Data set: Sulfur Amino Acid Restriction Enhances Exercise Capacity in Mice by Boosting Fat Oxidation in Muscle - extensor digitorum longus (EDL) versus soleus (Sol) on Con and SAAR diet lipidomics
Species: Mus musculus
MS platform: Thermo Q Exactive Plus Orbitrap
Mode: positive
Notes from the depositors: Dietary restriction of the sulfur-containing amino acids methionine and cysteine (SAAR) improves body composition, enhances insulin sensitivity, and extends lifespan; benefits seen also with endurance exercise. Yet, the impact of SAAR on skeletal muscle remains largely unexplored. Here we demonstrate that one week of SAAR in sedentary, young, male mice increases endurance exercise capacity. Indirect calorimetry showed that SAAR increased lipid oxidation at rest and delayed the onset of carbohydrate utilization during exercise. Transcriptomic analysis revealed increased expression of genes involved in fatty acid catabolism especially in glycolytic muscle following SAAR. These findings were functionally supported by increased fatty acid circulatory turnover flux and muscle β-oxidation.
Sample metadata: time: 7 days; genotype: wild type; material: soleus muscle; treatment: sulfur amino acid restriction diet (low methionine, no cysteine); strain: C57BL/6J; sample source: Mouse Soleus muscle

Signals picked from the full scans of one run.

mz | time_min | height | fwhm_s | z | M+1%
798.539 | 15.38 | 2.9e6 | 14 | 1 | 49
647.422 | 15.38 | 1.8e6 | 10 | 1 | 53
816.550 | 15.38 | 1.0e6 | 14 | 1 | 47
742.610 | 15.38 | 8.3e5 | 10 | 1 | 56
824.660 | 15.38 | 7.9e5 | 11 | 1 | 63
405.372 | 15.38 | 7.5e5 | 10 | 1 | 34
613.479 | 15.38 | 5.7e5 | 12 | 1 | 52
591.498 | 15.38 | 5.3e5 | 11 | 1 | 31
573.487 | 15.38 | 5.3e5 | 11 | 1 | 41
447.382 | 15.38 | 5.2e5 | 10 | - | -
734.526 | 15.38 | 4.1e5 | 11 | - | -
688.338 | 15.38 | 3.7e5 | 7 | - | -
634.576 | 15.38 | 3.4e5 | 11 | 1 | 46
944.754 | 15.38 | 3.3e5 | 28 | - | -
622.649 | 15.41 | 2.7e6 | 11 | 1 | 47
822.636 | 15.41 | 2.5e6 | 10 | 1 | 57
605.622 | 15.41 | 1.1e6 | 11 | 1 | 45
730.540 | 15.41 | 1.0e6 | 10 | 1 | 61
658.596 | 15.41 | 8.7e5 | 39 | - | -
621.628 | 15.41 | 6.7e5 | 11 | - | -
646.576 | 15.41 | 5.1e5 | 10 | 1 | 34
916.722 | 15.41 | 3.9e5 | 18 | 1 | 63
569.453 | 15.41 | 3.8e5 | 8 | - | -
735.529 | 15.41 | 3.6e5 | 10 | - | -
592.529 | 15.41 | 3.1e5 | 11 | - | -
531.407 | 15.43 | 2.3e6 | 36 | - | -
826.631 | 15.43 | 1.2e6 | 10 | 1 | 56
478.316 | 15.43 | 8.6e5 | 22 | 1 | 29
641.302 | 15.43 | 8.1e5 | 46 | 1 | 28
963.905 | 15.43 | 6.1e5 | 43 | 1 | 65
569.396 | 15.43 | 4.6e5 | 10 | 1 | 54
594.618 | 15.43 | 3.7e5 | 14 | - | -
525.466 | 15.43 | 3.3e5 | 11 | - | -
703.653 | 15.43 | 3.3e5 | 36 | - | -
776.614 | 15.45 | 2.0e6 | 8 | 1 | 48
802.574 | 15.45 | 1.9e6 | 13 | 1 | 53
458.362 | 15.45 | 1.9e6 | 10 | 1 | 24
683.608 | 15.45 | 1.2e6 | 39 | 1 | 48
920.754 | 15.45 | 6.8e5 | 15 | 1 | 59
529.461 | 15.45 | 5.1e5 | 10 | 1 | 37
658.292 | 15.45 | 4.8e5 | 8 | - | -
679.448 | 15.45 | 3.5e5 | 10 | - | -
912.749 | 15.45 | 3.2e5 | 13 | 1 | 57
941.704 | 15.45 | 3.2e5 | 17 | 1 | 76
558.509 | 15.50 | 3.1e6 | 10 | 1 | 36
565.436 | 15.50 | 2.8e6 | 8 | 1 | 37
588.532 | 15.50 | 1.0e6 | 10 | 1 | 41
532.411 | 15.50 | 8.1e5 | 21 | 1 | 20
713.654 | 15.50 | 7.5e5 | 46 | 1 | 59
313.273 | 15.50 | 6.8e5 | 19 | - | -
730.574 | 15.50 | 6.3e5 | 10 | 1 | 62
884.612 | 15.50 | 6.2e5 | 11 | 1 | 62
706.539 | 15.50 | 5.4e5 | 11 | 1 | 52
264.268 | 15.50 | 4.3e5 | 11 | - | -
829.678 | 15.50 | 3.8e5 | 13 | 1 | 56
282.278 | 15.50 | 3.1e5 | 15 | - | -
652.541 | 15.50 | 3.1e5 | 7 | - | -
782.650 | 15.50 | 3.1e5 | 13 | - | -
665.654 | 15.52 | 3.0e6 | 35 | 1 | 44
657.592 | 15.52 | 2.0e6 | 38 | - | -
746.605 | 15.52 | 1.9e6 | 8 | 1 | 50
716.558 | 15.52 | 1.5e6 | 10 | 1 | 43
479.482 | 15.52 | 1.2e6 | 13 | 1 | 29
717.613 | 15.52 | 7.8e5 | 25 | - | -
714.556 | 15.52 | 7.7e5 | 7 | 1 | 51
755.577 | 15.52 | 7.1e5 | 21 | 1 | 31
967.720 | 15.52 | 6.4e5 | 13 | 1 | 65
702.648 | 15.52 | 6.3e5 | 38 | - | -
738.585 | 15.52 | 5.9e5 | 10 | 1 | 39
496.508 | 15.52 | 5.8e5 | 11 | 1 | 35
478.388 | 15.52 | 5.8e5 | 10 | 1 | 29
804.624 | 15.52 | 5.7e5 | 8 | 1 | 54
729.649 | 15.52 | 5.7e5 | 36 | 1 | 54
942.738 | 15.52 | 5.7e5 | 14 | 1 | 64
653.655 | 15.52 | 5.1e5 | 7 | - | -
874.309 | 15.52 | 5.1e5 | 8 | - | -
563.227 | 15.52 | 4.8e5 | 11 | 1 | 29
285.242 | 15.52 | 4.6e5 | 11 | - | -
486.394 | 15.52 | 4.6e5 | 7 | - | -
797.686 | 15.52 | 4.6e5 | 13 | 1 | 54
666.600 | 15.52 | 4.5e5 | 28 | - | -
490.388 | 15.52 | 4.3e5 | 14 | - | -
637.623 | 15.52 | 3.7e5 | 36 | 1 | 48
708.576 | 15.52 | 3.4e5 | 21 | - | -
687.495 | 15.52 | 3.4e5 | 8 | - | -
258.279 | 15.52 | 3.1e5 | 18 | - | -
466.258 | 15.52 | 3.0e5 | 22 | - | -
772.729 | 15.55 | 2.5e6 | 14 | 1 | 58
800.722 | 15.55 | 2.1e6 | 13 | 1 | 60
658.624 | 15.55 | 1.8e6 | 8 | 1 | 47
774.708 | 15.55 | 1.8e6 | 15 | 1 | 53
759.671 | 15.55 | 1.7e6 | 11 | 1 | 48
641.597 | 15.55 | 1.7e6 | 8 | 1 | 51
802.739 | 15.55 | 1.6e6 | 14 | 1 | 54
537.878 | 15.55 | 1.6e6 | 33 | 1 | 15
358.200 | 15.55 | 1.3e6 | 24 | 1 | 24
746.676 | 15.55 | 1.2e6 | 11 | 1 | 47
597.936 | 15.55 | 1.1e6 | 31 | 1 | 19
758.713 | 15.55 | 9.2e5 | 13 | 1 | 55
784.728 | 15.55 | 9.1e5 | 11 | 1 | 50
786.744 | 15.55 | 8.5e5 | 15 | 1 | 60
418.258 | 15.55 | 8.3e5 | 35 | - | -
376.211 | 15.55 | 6.9e5 | 28 | - | -
432.347 | 15.55 | 6.9e5 | 7 | - | -
768.755 | 15.55 | 6.3e5 | 15 | - | -
743.677 | 15.55 | 6.2e5 | 13 | 1 | 44
596.524 | 15.55 | 6.1e5 | 10 | 1 | 40
730.681 | 15.55 | 5.9e5 | 11 | 1 | 56
888.646 | 15.55 | 5.8e5 | 10 | - | -
463.377 | 15.55 | 5.6e5 | 7 | - | -
783.671 | 15.55 | 5.2e5 | 10 | - | -
384.325 | 15.55 | 5.1e5 | 35 | 1 | 35
436.268 | 15.55 | 4.8e5 | 36 | - | -
699.603 | 15.55 | 4.7e5 | 35 | 1 | 65
734.614 | 15.55 | 4.4e5 | 8 | 1 | 53
818.733 | 15.55 | 4.4e5 | 11 | - | -
697.365 | 15.55 | 4.2e5 | 15 | 1 | 33
744.697 | 15.55 | 4.2e5 | 11 | - | -
742.718 | 15.55 | 3.6e5 | 6 | - | -
524.540 | 15.55 | 3.1e5 | 13 | - | -
800.555 | 15.57 | 1.9e6 | 11 | 1 | 45
523.472 | 15.57 | 1.2e6 | 11 | 1 | 36
658.541 | 15.57 | 1.2e6 | 7 | 1 | 43
728.702 | 15.57 | 9.6e5 | 7 | 1 | 43
946.770 | 15.57 | 8.6e5 | 11 | 1 | 58
394.222 | 15.57 | 6.7e5 | 35 | - | -
818.566 | 15.57 | 6.3e5 | 13 | - | -
668.616 | 15.57 | 4.3e5 | 35 | - | -
798.636 | 15.57 | 4.1e5 | 14 | - | -
918.738 | 15.57 | 3.5e5 | 7 | 1 | 53
484.268 | 15.57 | 3.0e5 | 19 | - | -
808.665 | 15.59 | 2.6e6 | 10 | 1 | 54
639.495 | 15.59 | 1.5e6 | 7 | - | -
938.764 | 15.59 | 1.0e6 | 8 | - | -
617.513 | 15.59 | 8.8e5 | 7 | 1 | 56
501.322 | 15.59 | 7.7e5 | 11 | 1 | 29
830.646 | 15.59 | 7.5e5 | 6 | - | -
337.273 | 15.59 | 7.3e5 | 7 | - | -
732.555 | 15.59 | 6.0e5 | 6 | - | -
665.596 | 15.59 | 5.9e5 | 38 | - | -
865.649 | 15.62 | 1.3e6 | 18 | 1 | 31
841.650 | 15.62 | 1.2e6 | 15 | 1 | 24
532.439 | 15.62 | 7.9e5 | 7 | - | -
515.412 | 15.62 | 4.9e5 | 6 | - | -
889.650 | 15.62 | 4.3e5 | 7 | - | -
772.620 | 15.64 | 1.2e6 | 10 | 1 | 56
694.493 | 15.64 | 1.0e6 | 19 | 1 | 48
726.522 | 15.64 | 6.3e5 | 10 | - | -
893.696 | 15.64 | 4.2e5 | 19 | - | -
837.597 | 15.64 | 3.8e5 | 10 | - | -
808.562 | 15.66 | 2.5e6 | 18 | 1 | 57
804.568 | 15.66 | 1.3e6 | 18 | - | -
687.439 | 15.66 | 1.0e6 | 18 | - | -
779.555 | 15.66 | 9.8e5 | 15 | - | -
751.209 | 15.66 | 8.0e5 | 14 | 1 | 52
801.533 | 15.66 | 7.8e5 | 17 | - | -
789.531 | 15.66 | 7.7e5 | 8 | 1 | 63
718.611 | 15.66 | 7.2e5 | 14 | - | -
681.041 | 15.66 | 5.7e5 | 13 | 1 | 62
842.566 | 15.66 | 4.6e5 | 6 | - | -
327.265 | 15.66 | 3.8e5 | 8 | - | -
761.500 | 15.66 | 3.5e5 | 19 | - | -
739.551 | 15.69 | 1.9e6 | 18 | - | -
794.545 | 15.69 | 1.6e6 | 18 | 1 | 69
724.531 | 15.69 | 5.9e5 | 17 | - | -
819.693 | 15.69 | 5.5e5 | 13 | - | -
591.348 | 15.69 | 4.3e5 | 11 | - | -
667.445 | 15.69 | 3.9e5 | 10 | - | -
755.546 | 15.69 | 3.8e5 | 11 | - | -
438.908 | 15.69 | 3.7e5 | 7 | - | -
792.603 | 15.71 | 3.1e6 | 17 | 1 | 55
307.109 | 15.71 | 3.0e6 | 10 | 1 | 17
555.323 | 15.71 | 2.6e6 | 10 | 1 | 38
707.604 | 15.71 | 2.6e6 | 11 | 1 | 63
499.260 | 15.71 | 2.4e6 | 10 | 1 | 36
443.197 | 15.71 | 2.2e6 | 13 | 1 | 24
664.007 | 15.71 | 1.7e6 | 17 | 1 | 43
363.171 | 15.71 | 1.6e6 | 13 | 1 | 32
387.135 | 15.71 | 1.6e6 | 11 | 1 | 14
836.591 | 15.71 | 8.6e5 | 18 | - | -
749.900 | 15.71 | 8.0e5 | 17 | 1 | 52
311.103 | 15.71 | 6.8e5 | 11 | - | -
763.897 | 15.71 | 6.0e5 | 13 | - | -
809.586 | 15.71 | 5.6e5 | 10 | - | -
806.619 | 15.71 | 5.4e5 | 18 | - | -
920.724 | 15.71 | 5.4e5 | 21 | 1 | 89
665.094 | 15.71 | 4.5e5 | 10 | - | -
648.426 | 15.71 | 4.3e5 | 7 | - | -
786.520 | 15.71 | 4.0e5 | 17 | - | -
663.210 | 15.71 | 3.3e5 | 6 | - | -
735.523 | 15.71 | 3.3e5 | 15 | - | -
809.649 | 15.73 | 3.0e6 | 10 | 1 | 50
704.557 | 15.73 | 2.7e6 | 11 | 1 | 51
790.573 | 15.73 | 1.8e6 | 15 | 1 | 39
496.236 | 15.73 | 1.0e6 | 8 | - | -
608.383 | 15.73 | 1.0e6 | 13 | 1 | 36
749.536 | 15.73 | 9.4e5 | 18 | - | -
611.384 | 15.73 | 8.4e5 | 10 | 1 | 60
633.400 | 15.73 | 6.0e5 | 11 | - | -
852.645 | 15.73 | 4.4e5 | 10 | - | -
679.573 | 15.73 | 4.0e5 | 11 | 3 | 126
663.702 | 15.73 | 3.8e5 | 11 | - | -
775.515 | 15.73 | 3.6e5 | 14 | - | -
810.568 | 15.73 | 3.6e5 | 17 | - | -
796.562 | 15.75 | 2.4e6 | 21 | 1 | 54
778.552 | 15.75 | 1.9e6 | 15 | - | -
661.823 | 15.75 | 4.2e5 | 11 | - | -
794.584 | 15.75 | 4.1e5 | 15 | - | -
549.487 | 15.78 | 8.9e5 | 15 | - | -
701.409 | 15.78 | 6.4e5 | 10 | - | -
850.609 | 15.78 | 6.0e5 | 17 | - | -
846.598 | 15.78 | 5.7e5 | 10 | - | -
802.535 | 15.78 | 5.2e5 | 17 | - | -
765.245 | 15.78 | 4.6e5 | 17 | - | -
442.211 | 15.78 | 4.3e5 | 10 | - | -
723.529 | 15.80 | 1.9e6 | 18 | - | -
892.692 | 15.80 | 5.1e5 | 22 | - | -
817.562 | 15.80 | 4.4e5 | 21 | - | -
814.427 | 15.80 | 4.2e5 | 7 | - | -
784.579 | 15.80 | 3.3e5 | 6 | - | -
782.649 | 15.82 | 2.4e6 | 10 | 1 | 38
790.552 | 15.82 | 7.5e5 | 22 | 1 | 62
738.521 | 15.82 | 7.4e5 | 18 | 1 | 66
523.435 | 15.82 | 6.3e5 | 8 | - | -
787.515 | 15.82 | 5.7e5 | 18 | - | -
751.221 | 15.82 | 5.4e5 | 17 | - | -
454.367 | 15.82 | 4.3e5 | 11 | - | -
706.574 | 15.82 | 4.3e5 | 4 | - | -
524.438 | 15.82 | 3.8e5 | 7 | - | -
818.583 | 15.82 | 3.2e5 | 18 | - | -
832.582 | 15.82 | 3.0e5 | 22 | - | -
665.594 | 15.85 | 7.3e5 | 26 | - | -
805.571 | 15.85 | 6.4e5 | 19 | - | -
264.268 | 15.85 | 4.6e5 | 7 | - | -
812.945 | 15.85 | 4.1e5 | 6 | - | -
851.639 | 15.85 | 3.1e5 | 10 | - | -
822.641 | 15.87 | 9.2e5 | 13 | 1 | 67
311.257 | 15.89 | 7.7e5 | 11 | - | -
282.278 | 15.89 | 6.5e5 | 15 | - | -
580.565 | 15.89 | 5.6e5 | 8 | 1 | 35
794.612 | 15.89 | 5.5e5 | 24 | - | -
684.575 | 15.89 | 3.3e5 | 6 | - | -
826.675 | 15.92 | 3.0e6 | 14 | 1 | 49
593.513 | 15.92 | 1.2e6 | 10 | 1 | 27
964.780 | 15.92 | 7.6e5 | 15 | 1 | 63
918.738 | 15.92 | 7.3e5 | 15 | 1 | 69
310.310 | 15.92 | 5.2e5 | 14 | - | -
702.319 | 15.92 | 4.4e5 | 14 | - | -
495.440 | 15.92 | 4.3e5 | 6 | - | -
568.566 | 15.92 | 3.2e5 | 14 | - | -
313.273 | 15.94 | 3.1e6 | 10 | 1 | 21
828.648 | 15.94 | 2.1e6 | 11 | 1 | 75
624.519 | 15.94 | 2.1e6 | 10 | 1 | 36
337.273 | 15.94 | 1.9e6 | 17 | 1 | 22
652.671 | 15.94 | 1.1e6 | 11 | 1 | 54
844.644 | 15.94 | 9.3e5 | 8 | 1 | 46
866.662 | 15.94 | 7.6e5 | 13 | 1 | 66
631.469 | 15.94 | 3.5e5 | 6 | - | -
733.594 | 15.94 | 3.3e5 | 10 | - | -
575.503 | 15.96 | 3.0e6 | 11 | 1 | 39
944.754 | 15.96 | 1.1e6 | 17 | 1 | 74
710.592 | 15.96 | 1.1e6 | 24 | 1 | 39
692.618 | 15.96 | 1.0e6 | 10 | 1 | 56
838.628 | 15.96 | 8.8e5 | 13 | 1 | 53
638.571 | 15.96 | 7.2e5 | 7 | 1 | 45
666.686 | 15.96 | 5.7e5 | 11 | 1 | 46
802.571 | 15.96 | 5.6e5 | 11 | 1 | 55
666.600 | 15.96 | 3.7e5 | 22 | - | -
940.780 | 15.96 | 3.6e5 | 10 | 1 | 44
639.495 | 15.96 | 3.4e5 | 8 | - | -
664.671 | 15.96 | 3.0e5 | 14 | - | -
801.726 | 15.99 | 1.6e6 | 6 | - | -
480.513 | 15.99 | 1.2e6 | 10 | 1 | 38
677.468 | 15.99 | 1.1e6 | 10 | 1 | 49
848.651 | 15.99 | 9.0e5 | 8 | 1 | 55
493.497 | 15.99 | 5.2e5 | 22 | - | -
790.687 | 16.01 | 2.7e6 | 10 | 1 | 24
782.605 | 16.01 | 1.2e6 | 8 | 1 | 52
748.585 | 16.01 | 1.2e6 | 10 | 1 | 42
839.698 | 16.01 | 8.0e5 | 11 | 1 | 67
689.510 | 16.01 | 7.8e5 | 8 | 1 | 45
507.440 | 16.01 | 7.8e5 | 10 | 1 | 35
465.264 | 16.01 | 5.2e5 | 17 | - | -
811.666 | 16.01 | 3.8e5 | 7 | - | -
806.647 | 16.03 | 1.3e6 | 10 | 1 | 54
833.709 | 16.03 | 8.3e5 | 11 | 1 | 62
515.338 | 16.03 | 7.7e5 | 17 | 1 | 33
874.668 | 16.03 | 7.3e5 | 10 | 1 | 72
824.650 | 16.03 | 6.0e5 | 21 | 1 | 66
766.654 | 16.03 | 6.0e5 | 11 | 1 | 51
734.738 | 16.03 | 5.7e5 | 14 | 1 | 49
479.482 | 16.03 | 4.7e5 | 18 | - | -
598.540 | 16.06 | 8.8e5 | 11 | 1 | 38
762.623 | 16.06 | 7.5e5 | 14 | 1 | 47
774.316 | 16.06 | 5.1e5 | 140 | - | -
665.510 | 16.06 | 4.1e5 | 8 | 1 | 53
804.815 | 16.06 | 3.6e5 | 11 | 1 | 54
634.649 | 16.06 | 3.2e5 | 7 | - | -
644.597 | 16.06 | 3.1e5 | 10 | - | -
832.662 | 16.08 | 1.9e6 | 14 | 1 | 55
339.289 | 16.08 | 1.6e6 | 10 | 1 | 24
718.633 | 16.08 | 9.0e5 | 8 | 1 | 42
826.570 | 16.08 | 8.9e5 | 11 | 1 | 59
664.586 | 16.08 | 7.4e5 | 10 | - | -
714.658 | 16.08 | 3.7e5 | 134 | - | -
706.634 | 16.08 | 3.6e5 | 8 | - | -
649.660 | 16.10 | 2.4e6 | 11 | 1 | 50
650.535 | 16.10 | 2.2e6 | 15 | 1 | 46
842.662 | 16.10 | 2.1e6 | 21 | 1 | 45
601.519 | 16.10 | 1.7e6 | 11 | 1 | 37
619.529 | 16.10 | 1.5e6 | 10 | 1 | 38
792.670 | 16.10 | 9.6e5 | 13 | 1 | 54
658.596 | 16.10 | 8.6e5 | 98 | 1 | 28
501.430 | 16.10 | 7.4e5 | 10 | 1 | 35
743.677 | 16.10 | 6.5e5 | 48 | - | -
445.367 | 16.10 | 4.6e5 | 27 | 1 | 36
564.498 | 16.10 | 4.2e5 | 8 | - | -
429.372 | 16.13 | 2.1e6 | 11 | 1 | 32
756.589 | 16.13 | 1.5e6 | 11 | 1 | 53
830.605 | 16.13 | 1.1e6 | 11 | 1 | 55
736.765 | 16.13 | 6.8e5 | 14 | 1 | 62
750.780 | 16.13 | 3.6e5 | 11 | - | -
645.654 | 16.13 | 3.2e5 | 11 | - | -
523.435 | 16.15 | 7.0e5 | 8 | - | -
827.698 | 16.17 | 3.0e6 | 11 | 1 | 45
939.848 | 16.17 | 1.4e6 | 14 | 1 | 66
796.665 | 16.17 | 1.1e6 | 11 | 1 | 55
947.910 | 16.17 | 1.1e6 | 13 | 1 | 65
628.493 | 16.17 | 4.4e5 | 8 | - | -
637.623 | 16.17 | 4.1e5 | 78 | - | -
664.695 | 16.20 | 1.6e6 | 10 | 1 | 48
836.657 | 16.20 | 1.2e6 | 10 | 1 | 55
259.169 | 16.20 | 8.6e5 | 11 | - | -
647.670 | 16.20 | 4.8e5 | 10 | 1 | 47
742.619 | 16.20 | 3.4e5 | 11 | - | -
710.571 | 16.20 | 3.1e5 | 10 | - | -
686.571 | 16.22 | 2.9e6 | 11 | 1 | 52
806.604 | 16.22 | 2.4e6 | 14 | 1 | 52
800.616 | 16.22 | 5.0e5 | 14 | - | -
758.606 | 16.22 | 4.9e5 | 8 | 1 | 47
451.450 | 16.22 | 3.9e5 | 18 | - | -
890.662 | 16.22 | 3.4e5 | 11 | 1 | 48
520.472 | 16.24 | 1.4e6 | 8 | 1 | 29
742.718 | 16.24 | 1.3e6 | 14 | 1 | 53
768.733 | 16.24 | 7.8e5 | 11 | 1 | 55
714.685 | 16.24 | 5.8e5 | 11 | 1 | 51
828.587 | 16.24 | 4.1e5 | 11 | - | -
553.498 | 16.24 | 3.5e5 | 14 | - | -
727.682 | 16.24 | 3.4e5 | 15 | - | -
594.581 | 16.27 | 2.4e6 | 10 | 1 | 41
770.749 | 16.27 | 2.3e6 | 13 | 1 | 51
569.514 | 16.27 | 1.1e6 | 10 | 1 | 33
786.681 | 16.27 | 1.1e6 | 10 | 1 | 52
576.571 | 16.27 | 1.0e6 | 10 | 1 | 40
668.617 | 16.27 | 9.0e5 | 18 | - | -
788.639 | 16.27 | 9.0e5 | 13 | 1 | 54
624.556 | 16.27 | 8.5e5 | 14 | 1 | 45
698.254 | 16.27 | 7.8e5 | 8 | 1 | 60
597.428 | 16.27 | 4.3e5 | 8 | 1 | 36
591.495 | 16.29 | 2.3e6 | 11 | 1 | 36
600.519 | 16.29 | 1.7e6 | 10 | - | -
742.588 | 16.29 | 1.1e6 | 8 | 1 | 60
691.484 | 16.29 | 5.1e5 | 10 | 1 | 51
614.571 | 16.29 | 5.0e5 | 6 | - | -
593.467 | 16.31 | 2.3e6 | 8 | 1 | 40
756.634 | 16.31 | 1.3e6 | 11 | 1 | 53
507.513 | 16.31 | 1.2e6 | 14 | 1 | 34
776.652 | 16.31 | 1.2e6 | 11 | 1 | 51
868.678 | 16.31 | 9.4e5 | 13 | 1 | 57
386.341 | 16.31 | 7.5e5 | 10 | 1 | 23
524.540 | 16.31 | 7.1e5 | 17 | 1 | 38
761.589 | 16.31 | 6.2e5 | 11 | 1 | 41
680.571 | 16.31 | 4.7e5 | 8 | - | -
739.703 | 16.31 | 4.3e5 | 52 | 1 | 52
965.864 | 16.31 | 4.1e5 | 17 | 1 | 82
834.679 | 16.31 | 3.9e5 | 6 | - | -
808.619 | 16.34 | 6.1e5 | 14 | 1 | 60
830.662 | 16.34 | 5.9e5 | 13 | 1 | 60
830.707 | 16.34 | 5.4e5 | 8 | - | -
508.415 | 16.34 | 5.1e5 | 7 | - | -
942.738 | 16.34 | 3.4e5 | 38 | 1 | 69
494.529 | 16.34 | 3.3e5 | 7 | - | -
486.394 | 16.36 | 2.0e6 | 10 | 1 | 34
738.624 | 16.36 | 1.3e6 | 11 | 1 | 57
820.663 | 16.36 | 9.0e5 | 10 | 1 | 47
491.409 | 16.36 | 5.3e5 | 13 | - | -
698.593 | 16.36 | 3.5e5 | 17 | - | -
848.615 | 16.36 | 3.3e5 | 8 | - | -
798.681 | 16.38 | 2.6e6 | 8 | 1 | 57
676.550 | 16.38 | 2.5e6 | 11 | 1 | 43
640.587 | 16.38 | 1.2e6 | 10 | 1 | 35
892.723 | 16.38 | 6.4e5 | 27 | 1 | 59
735.436 | 16.38 | 5.2e5 | 11 | 1 | 44
682.635 | 16.38 | 4.5e5 | 8 | - | -
780.670 | 16.38 | 4.4e5 | 11 | 1 | 58
547.472 | 16.38 | 3.5e5 | 24 | - | -
633.485 | 16.38 | 3.2e5 | 7 | - | -
595.529 | 16.41 | 2.4e6 | 8 | 1 | 42
694.634 | 16.41 | 1.3e6 | 13 | 1 | 46
777.466 | 16.41 | 3.9e5 | 8 | - | -
